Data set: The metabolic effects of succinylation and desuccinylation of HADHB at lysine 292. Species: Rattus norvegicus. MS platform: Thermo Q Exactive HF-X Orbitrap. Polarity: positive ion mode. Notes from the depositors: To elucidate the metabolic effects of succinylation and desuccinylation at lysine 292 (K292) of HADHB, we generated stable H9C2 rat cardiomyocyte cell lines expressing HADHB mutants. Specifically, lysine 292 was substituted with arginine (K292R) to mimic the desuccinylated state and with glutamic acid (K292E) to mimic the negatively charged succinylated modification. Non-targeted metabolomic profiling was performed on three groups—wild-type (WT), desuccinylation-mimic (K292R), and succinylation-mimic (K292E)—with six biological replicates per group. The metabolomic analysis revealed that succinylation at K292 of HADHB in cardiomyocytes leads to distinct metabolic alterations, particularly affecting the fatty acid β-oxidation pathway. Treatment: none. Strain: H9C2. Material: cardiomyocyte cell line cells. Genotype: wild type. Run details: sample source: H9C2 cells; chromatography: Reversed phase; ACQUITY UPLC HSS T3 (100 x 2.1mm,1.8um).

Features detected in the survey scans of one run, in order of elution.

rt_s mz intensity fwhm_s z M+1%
386 113.0600 1.5e6 7 - -
386 308.0905 1.3e6 33 - -
387 125.0960 6.2e6 7 - -
387 291.2431 5.4e6 5 - -
387 719.5960 5.2e6 9 - -
387 268.2273 5.1e6 6 - -
387 297.2418 4.0e6 9 - -
387 288.2527 2.4e6 4 - -
387 249.2327 2.0e6 5 - -
387 679.5055 1.4e6 15 - -
388 794.6112 7.4e6 16 - -
388 518.3236 5.2e6 7 - -
388 149.1323 4.3e6 7 - -
388 355.0701 3.7e6 11 - -
388 770.5725 3.5e6 12 - -
388 208.2065 2.7e6 6 - -
388 413.2676 2.6e6 11 - -
388 285.0946 2.1e6 4 - -
388 847.6467 1.9e6 7 - -
388 93.0705 1.6e6 18 - -
388 380.2021 1.2e6 5 - -
389 763.6043 7.2e6 22 - -
389 524.3000 6.3e6 30 - -
389 729.5885 5.9e6 29 - -
389 731.5347 5.2e6 16 - -
389 832.5905 2.6e6 7 - -
389 123.0681 2.5e6 4 - -
389 727.5473 2.3e6 28 - -
389 251.1645 2.0e6 7 - -
389 764.5459 1.9e6 4 - -
389 332.3156 1.5e6 9 - -
389 230.2110 1.4e6 4 - -
389 719.5869 5.7e6 5 - -
389 813.6844 5.2e6 27 - -
389 468.3451 4.0e6 20 - -
389 811.6780 3.8e6 23 - -
389 203.1796 2.9e6 11 - -
389 198.1857 2.8e6 10 - -
389 454.3286 1.8e6 4 - -
389 357.2606 1.5e6 19 - -
